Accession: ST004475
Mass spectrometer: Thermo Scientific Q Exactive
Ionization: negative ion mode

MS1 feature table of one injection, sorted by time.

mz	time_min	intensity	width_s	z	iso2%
186.038	6.49	1.8e5	19	-	-
124.007	6.49	6.5e4	7	-	-
152.986	6.49	5.5e4	7	-	-
123.947	6.49	4.1e4	6	-	-
125.946	6.49	3.2e4	5	-	-
231.124	6.49	3.0e4	23	-	-
246.981	6.50	1.7e5	64	-	-
181.014	6.50	5.1e4	10	-	-
83.001	6.50	5.1e4	16	-	-
246.005	6.50	2.9e4	5	-	-
201.113	6.51	6.4e4	14	-	-
137.905	6.52	4.5e4	59	-	-
212.093	6.52	3.9e4	12	-	-
227.937	6.57	1.1e5	5	-	-
202.072	6.57	3.9e4	8	-	-
166.996	6.57	3.5e4	6	-	-
182.922	6.58	7.8e4	22	-	-
83.049	6.58	5.1e4	13	-	-
140.036	6.59	8.9e4	7	-	-
96.046	6.60	5.6e4	5	-	-
105.019	6.60	3.5e4	12	-	-
94.030	6.61	7.3e4	12	-	-
182.010	6.61	5.3e4	10	-	-
184.025	6.61	4.5e4	6	-	-
229.108	6.61	3.1e4	42	-	-
189.013	6.62	1.1e5	19	-	-
134.895	6.62	3.6e4	20	-	-
123.858	6.64	3.3e4	7	-	-
187.098	6.66	2.0e5	12	1	-
83.001	6.68	5.3e4	60	-	-
105.039	6.68	3.6e4	3	-	-
144.976	6.70	3.3e4	24	-	-
71.014	6.72	2.4e5	8	-	-
348.087	6.72	6.1e4	5	-	-
398.120	6.73	7.6e4	13	-	-
253.010	6.73	3.1e4	12	-	-
181.135	6.74	4.3e4	151	-	-
159.939	6.74	4.1e4	21	-	-
219.087	6.75	6.3e4	43	-	-
187.109	6.78	4.4e4	7	-	-
317.120	6.79	1.7e5	12	-	-
187.061	6.79	8.9e4	70	-	-
243.083	6.79	6.1e4	13	-	-
83.049	6.79	5.1e4	21	-	-
278.073	6.79	3.8e4	14	-	-
121.072	6.79	3.1e4	64	-	-
256.092	6.81	1.1e5	13	-	-
237.084	6.81	3.6e4	12	-	-
430.390	6.81	2.8e4	93	-	-
148.991	6.83	2.8e4	8	-	-
179.038	6.87	1.7e5	29	-	-
186.088	6.87	2.8e4	17	-	-
101.061	6.89	9.3e4	131	-	-
187.109	6.89	6.4e4	9	-	-
355.056	6.89	3.9e4	7	-	-
273.053	6.90	1.3e5	7	-	-
207.081	6.90	6.7e4	6	-	-
189.077	6.90	5.7e4	57	-	-
159.887	6.90	5.5e4	38	-	-
434.563	6.90	3.2e4	7	-	-
288.120	6.91	2.8e4	14	-	-
217.072	6.92	4.4e4	14	-	-
176.817	6.93	5.3e4	43	-	-
133.064	6.95	5.2e4	13	-	-
123.859	6.98	8.0e4	3	-	-
125.855	6.98	6.1e4	3	-	-
141.071	7.00	3.2e5	4	-	-
123.946	7.00	9.1e4	13	-	-
133.063	7.00	7.1e4	16	-	-
125.945	7.00	7.0e4	16	-	-
123.858	7.03	9.8e4	30	-	-
123.947	7.03	6.9e4	10	-	-
125.946	7.03	5.3e4	10	-	-
104.021	7.04	1.9e5	111	-	-
320.092	7.05	2.5e5	10	1	-
125.854	7.05	7.3e4	15	-	-
347.103	7.06	2.7e5	13	1	-
296.052	7.06	1.0e5	14	-	-
87.045	7.06	9.3e4	83	-	-
245.845	7.07	8.1e4	34	-	-
152.919	7.07	6.1e4	47	-	-
161.046	7.08	3.2e5	48	-	-
150.921	7.08	1.4e5	43	-	-
205.072	7.08	1.3e5	43	-	-
144.067	7.08	1.1e5	9	-	-
123.946	7.08	9.9e4	10	-	-
83.049	7.08	4.8e4	22	-	-
170.046	7.08	4.1e4	9	-	-
404.105	7.09	5.4e4	14	-	-
103.025	7.09	2.8e4	99	-	-
124.906	7.10	1.0e5	45	-	-
132.966	7.10	4.5e4	5	-	-
247.843	7.11	7.8e4	37	-	-
83.001	7.11	4.8e4	25	-	-
341.109	7.12	2.3e5	14	1	-
236.879	7.12	7.9e4	40	-	-
125.854	7.12	7.6e4	16	-	-
238.877	7.12	6.5e4	43	-	-
129.020	7.13	2.7e5	60	-	-
122.025	7.13	1.2e5	41	-	-
178.815	7.13	6.5e4	45	-	-
140.963	7.14	2.3e5	4	1	-
483.133	7.14	4.3e4	16	-	-
140.964	7.15	2.6e5	4	1	-
99.009	7.18	1.6e5	10	-	-
193.035	7.19	2.0e5	14	1	-
249.841	7.19	2.8e4	41	-	-
141.071	7.20	3.3e5	11	-	-
166.015	7.20	2.5e5	30	1	-
226.802	7.21	1.2e5	46	-	-
124.899	7.22	3.8e4	45	-	-
212.093	7.23	9.3e4	10	-	-
159.030	7.23	3.0e4	70	-	-
172.961	7.24	3.3e4	49	-	-
224.804	7.25	2.7e5	49	-	-
227.794	7.29	4.5e4	35	-	-
157.871	7.30	8.9e4	47	-	-
125.946	7.30	7.7e4	14	-	-
228.799	7.30	4.4e4	48	-	-
173.956	7.31	2.7e5	76	-	-
225.796	7.31	1.9e5	30	-	-
128.940	7.31	2.9e4	68	-	-
171.848	7.32	3.8e4	44	-	-
149.061	7.34	3.5e4	171	-	-
216.830	7.35	8.4e4	35	-	-
159.869	7.35	6.1e4	52	-	-
83.050	7.35	4.1e4	10	-	-
134.866	7.36	2.5e5	25	-	-
176.984	7.36	3.8e4	110	-	-
169.850	7.37	1.1e5	107	-	-
167.852	7.39	8.1e4	105	-	-
214.833	7.40	3.0e5	35	-	-
123.858	7.40	1.1e5	11	-	-
140.963	7.41	3.3e5	5	-	-
123.946	7.43	1.0e5	12	-	-
125.945	7.43	7.6e4	12	-	-
145.989	7.45	7.2e4	14	-	-
141.071	7.47	3.2e5	15	-	-
168.028	7.47	3.1e5	16	1	-
250.031	7.47	1.6e5	18	-	-
231.023	7.47	1.0e5	9	-	-
288.120	7.47	8.4e4	11	-	-
315.081	7.47	4.9e4	6	-	-
332.034	7.47	4.0e4	13	-	-
359.045	7.47	3.8e4	9	-	-
337.063	7.47	3.7e4	11	-	-
125.061	7.47	3.6e4	34	-	-
228.049	7.48	1.2e5	12	-	-
290.024	7.48	3.9e4	20	-	-
133.064	7.50	1.2e5	5	-	-
123.859	7.50	9.2e4	10	-	-
125.855	7.50	6.9e4	10	-	-
83.050	7.50	3.5e4	6	-	-
155.108	7.50	2.8e4	162	-	-
497.094	7.51	4.0e4	11	-	-
519.075	7.51	3.9e4	10	-	-
541.057	7.51	2.8e4	8	-	-
333.156	7.53	3.4e4	67	-	-
140.963	7.54	3.2e5	5	-	-
664.117	7.54	7.1e4	8	-	-
185.155	7.54	4.0e4	120	-	-
301.217	7.54	3.2e4	117	-	-
133.063	7.56	2.8e5	5	-	-
132.965	7.56	2.6e5	7	-	-
105.961	7.58	4.3e4	139	-	-
308.081	7.59	1.1e5	17	-	-
305.907	7.59	9.0e4	5	-	-
306.250	7.59	8.1e4	4	-	-
679.107	7.59	4.5e4	12	-	-
305.045	7.59	3.9e4	15	-	-
635.142	7.61	7.3e4	11	1	-
307.074	7.61	6.8e4	14	-	-
303.145	7.61	3.5e4	72	-	-
254.078	7.61	3.1e4	13	-	-
335.171	7.61	2.9e4	60	-	-
191.020	7.61	2.8e4	27	-	-
272.089	7.62	2.3e5	12	-	-
321.088	7.62	1.8e5	15	1	-
350.041	7.62	1.8e5	21	-	-
236.988	7.62	1.3e5	10	-	-
304.061	7.62	1.0e5	13	-	-
95.952	7.62	1.0e5	24	-	-
410.062	7.62	9.2e4	22	-	-
432.044	7.62	6.8e4	25	-	-
159.011	7.62	5.6e4	12	-	-
273.134	7.62	5.2e4	61	-	-
613.161	7.62	4.6e4	11	-	-
657.124	7.62	4.3e4	12	-	-
224.068	7.62	4.2e4	12	-	-
275.114	7.62	3.6e4	40	-	-
235.992	7.62	3.2e4	15	-	-
276.030	7.62	2.8e4	11	-	-
215.129	7.62	2.8e4	7	-	-
140.963	7.63	2.8e5	2	-	-
279.035	7.63	8.6e4	7	-	-
288.066	7.63	4.3e4	9	-	-
344.033	7.63	4.1e4	15	-	-
257.140	7.63	3.3e4	46	-	-
217.992	7.63	3.2e4	15	-	-
179.038	7.65	1.9e5	65	-	-
